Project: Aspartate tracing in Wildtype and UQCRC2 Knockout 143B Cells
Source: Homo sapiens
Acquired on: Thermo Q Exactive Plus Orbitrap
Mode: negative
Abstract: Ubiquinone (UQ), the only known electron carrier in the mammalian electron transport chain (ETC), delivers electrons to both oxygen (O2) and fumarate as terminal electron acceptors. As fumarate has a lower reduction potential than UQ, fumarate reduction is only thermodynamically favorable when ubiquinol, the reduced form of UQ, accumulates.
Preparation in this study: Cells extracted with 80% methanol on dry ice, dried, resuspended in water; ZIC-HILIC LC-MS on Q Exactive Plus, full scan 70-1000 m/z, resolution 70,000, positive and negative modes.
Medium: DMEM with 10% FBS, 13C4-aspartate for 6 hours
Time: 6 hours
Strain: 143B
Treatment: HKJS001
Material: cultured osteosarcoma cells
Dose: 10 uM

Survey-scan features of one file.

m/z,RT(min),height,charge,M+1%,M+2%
345.087,8.71,3.6e4,-,-,-
134.046,8.73,2.0e5,-,-,-
80.964,8.73,1.1e5,-,-,-
125.899,8.73,1.0e5,-,-,-
228.098,8.73,9.6e4,-,-,-
83.049,8.73,5.8e4,-,-,-
153.066,8.73,5.8e4,-,-,-
167.106,8.73,5.7e4,-,-,-
260.088,8.73,5.2e4,-,-,-
311.081,8.73,4.4e4,-,-,-
275.099,8.73,4.3e4,-,-,-
363.991,8.73,4.0e4,-,-,-
136.995,8.73,3.9e4,-,-,-
90.932,8.73,3.8e4,-,-,-
117.074,8.73,3.6e4,-,-,-
286.060,8.73,2.7e4,-,-,-
146.037,8.75,1.7e5,-,-,-
146.059,8.75,9.0e4,-,-,-
177.033,8.75,6.5e4,-,-,-
86.023,8.75,5.4e4,-,-,-
163.061,8.75,5.3e4,-,-,-
262.086,8.75,4.6e4,-,-,-
137.096,8.75,3.9e4,-,-,-
167.056,8.75,3.2e4,-,-,-
123.080,8.75,3.2e4,-,-,-
123.987,8.75,3.0e4,-,-,-
306.134,8.75,4.6e4,-,-,-
151.061,8.77,1.0e5,-,-,-
672.208,8.77,5.1e4,-,-,-
306.021,8.77,4.8e4,-,-,-
855.274,8.77,4.3e4,-,-,-
197.056,8.77,4.1e4,-,-,-
284.061,8.77,3.3e4,-,-,-
281.212,8.77,2.3e4,-,-,-
445.090,8.78,3.4e4,-,-,-
274.094,8.78,2.5e4,-,-,-
146.102,8.80,1.2e5,-,-,-
310.089,8.80,8.0e4,-,-,-
243.074,8.80,7.1e4,-,-,-
235.170,8.80,6.7e4,-,-,-
133.051,8.80,6.7e4,-,-,-
159.127,8.80,5.3e4,-,-,-
287.101,8.80,4.9e4,-,-,-
105.033,8.80,3.9e4,-,-,-
337.093,8.80,3.7e4,-,-,-
141.054,8.80,3.7e4,-,-,-
183.055,8.80,3.5e4,-,-,-
548.190,8.80,1.4e5,1,19,-
365.124,8.80,4.9e4,-,-,-
304.115,8.80,3.5e4,-,-,-
397.113,8.80,2.9e4,-,-,-
151.061,8.82,1.6e5,-,-,-
146.054,8.82,1.3e5,-,-,-
146.032,8.82,1.3e5,-,-,-
114.935,8.82,7.1e4,-,-,-
427.124,8.82,6.9e4,-,-,-
123.992,8.82,5.9e4,-,-,-
200.068,8.82,5.9e4,-,-,-
170.117,8.82,5.1e4,-,-,-
150.057,8.82,4.6e4,-,-,-
77.968,8.82,3.0e4,-,-,-
237.134,8.82,2.7e4,-,-,-
695.243,8.82,1.4e5,-,-,-
512.177,8.82,3.2e4,-,-,-
136.042,8.84,2.0e5,-,-,-
174.031,8.84,1.9e5,-,-,-
154.026,8.84,1.6e5,-,-,-
131.053,8.84,1.4e5,-,-,-
146.027,8.84,1.3e5,-,-,-
128.029,8.84,9.9e4,-,-,-
130.040,8.84,8.4e4,-,-,-
98.972,8.84,7.7e4,-,-,-
127.896,8.84,7.1e4,-,-,-
226.048,8.84,5.9e4,-,-,-
83.049,8.84,5.2e4,-,-,-
167.034,8.84,5.0e4,-,-,-
351.093,8.84,4.9e4,-,-,-
109.028,8.84,3.8e4,-,-,-
174.946,8.84,3.1e4,-,-,-
253.144,8.84,2.4e4,-,-,-
468.129,8.85,7.7e4,-,-,-
174.046,8.87,2.1e5,-,-,-
125.899,8.87,1.4e5,-,-,-
110.999,8.87,5.7e4,-,-,-
127.111,8.87,5.5e4,-,-,-
293.098,8.87,4.7e4,-,-,-
151.075,8.87,4.2e4,-,-,-
696.246,8.87,3.9e4,-,-,-
186.084,8.87,3.7e4,-,-,-
221.154,8.87,2.9e4,-,-,-
659.230,8.87,7.8e4,-,-,-
105.065,8.89,2.5e5,-,-,-
129.031,8.89,6.6e4,-,-,-
842.296,8.89,6.4e4,-,-,-
878.310,8.89,6.1e4,-,-,-
214.070,8.89,6.1e4,-,-,-
186.114,8.89,6.1e4,-,-,-
159.128,8.89,4.4e4,-,-,-
160.042,8.89,4.0e4,-,-,-
96.992,8.89,3.9e4,-,-,-
307.008,8.89,3.6e4,-,-,-
158.122,8.89,3.0e4,-,-,-
343.090,8.90,1.1e5,1,14,-
133.060,8.92,2.3e5,-,-,-
168.026,8.92,1.7e5,-,-,-
175.037,8.92,1.5e5,-,-,-
104.061,8.92,6.3e4,-,-,-
100.039,8.92,5.2e4,-,-,-
135.970,8.92,3.6e4,-,-,-
351.013,8.92,3.1e4,-,-,-
407.088,8.92,2.7e4,-,-,-
131.053,8.94,2.0e5,-,-,-
120.055,8.94,8.8e4,-,-,-
133.051,8.94,6.3e4,-,-,-
187.133,8.94,6.1e4,-,-,-
150.058,8.94,5.4e4,-,-,-
175.090,8.94,4.0e4,-,-,-
103.052,8.94,3.4e4,-,-,-
84.044,8.94,3.1e4,-,-,-
127.039,8.94,3.1e4,-,-,-
165.054,8.94,2.7e4,-,-,-
349.018,8.94,8.9e4,-,-,-
498.133,8.94,5.4e4,-,-,-
681.210,8.94,2.6e4,-,-,-
112.039,8.96,2.5e5,-,-,-
151.061,8.96,1.6e5,-,-,-
315.068,8.96,9.2e4,-,-,-
128.029,8.96,8.3e4,-,-,-
331.054,8.96,5.3e4,1,14,-
200.173,8.96,4.1e4,-,-,-
99.018,8.96,3.1e4,-,-,-
132.085,8.96,3.1e4,-,-,-
318.090,8.96,2.9e4,-,-,-
93.000,8.96,2.8e4,-,-,-
350.015,8.96,2.7e4,-,-,-
183.065,8.96,2.4e4,-,-,-
160.060,8.99,1.2e5,-,-,-
300.049,8.99,1.1e5,-,-,-
71.012,8.99,1.0e5,-,-,-
157.129,8.99,6.7e4,-,-,-
183.969,8.99,6.5e4,-,-,-
187.024,8.99,6.1e4,-,-,-
72.008,8.99,5.7e4,-,-,-
136.862,8.99,5.0e4,-,-,-
339.016,8.99,4.9e4,-,-,-
141.054,8.99,4.4e4,-,-,-
245.970,8.99,4.1e4,-,-,-
84.008,8.99,4.0e4,-,-,-
108.020,8.99,3.9e4,-,-,-
181.086,8.99,3.8e4,-,-,-
150.000,8.99,2.8e4,-,-,-
126.029,8.99,2.7e4,-,-,-
301.065,9.01,2.2e5,1,16,-
134.033,9.01,1.6e5,-,-,-
118.032,9.01,1.4e5,-,-,-
132.033,9.01,1.1e5,-,-,-
334.125,9.01,6.8e4,1,21,-
186.025,9.01,6.4e4,-,-,-
315.096,9.01,4.9e4,-,-,-
357.133,9.01,4.6e4,-,-,-
336.000,9.01,4.6e4,-,-,-
137.023,9.01,4.3e4,-,-,-
195.138,9.01,3.4e4,-,-,-
133.035,9.01,2.6e4,-,-,-
337.062,9.01,2.3e4,-,-,-
335.002,9.03,1.1e5,-,-,-
305.078,9.03,8.1e4,-,-,-
138.046,9.03,7.3e4,-,-,-
217.082,9.03,5.8e4,-,-,-
136.037,9.03,4.7e4,-,-,-
131.979,9.03,4.3e4,-,-,-
336.998,9.03,4.0e4,-,-,-
484.118,9.03,3.7e4,1,26,-
317.038,9.03,2.8e4,-,-,-
341.011,9.03,2.4e4,-,-,-
301.052,9.04,8.2e4,1,22,19
428.026,9.04,3.5e4,-,-,-
329.060,9.04,2.9e4,-,-,-
518.068,9.04,2.5e4,1,32,-
107.035,9.06,2.5e5,-,-,-
83.024,9.06,6.7e4,-,-,-
163.061,9.06,5.6e4,-,-,-
319.109,9.06,3.1e4,-,-,-
305.066,9.06,2.9e4,-,-,-
269.089,9.06,2.7e4,-,-,-
356.985,9.06,2.3e4,-,-,-
321.086,9.06,2.4e4,-,-,-
119.016,9.08,2.3e5,-,-,-
133.026,9.08,7.4e4,-,-,-
157.114,9.08,6.1e4,-,-,-
303.023,9.08,4.7e4,-,-,-
100.932,9.08,4.6e4,-,-,-
77.968,9.08,3.5e4,-,-,-
142.094,9.08,2.7e4,-,-,-
203.019,9.08,2.7e4,-,-,-
470.102,9.08,2.5e4,-,-,-
272.054,9.08,2.3e4,-,-,-
295.076,9.09,3.5e4,-,-,-
291.063,9.11,2.0e5,1,4,-
206.957,9.11,6.2e4,-,-,-
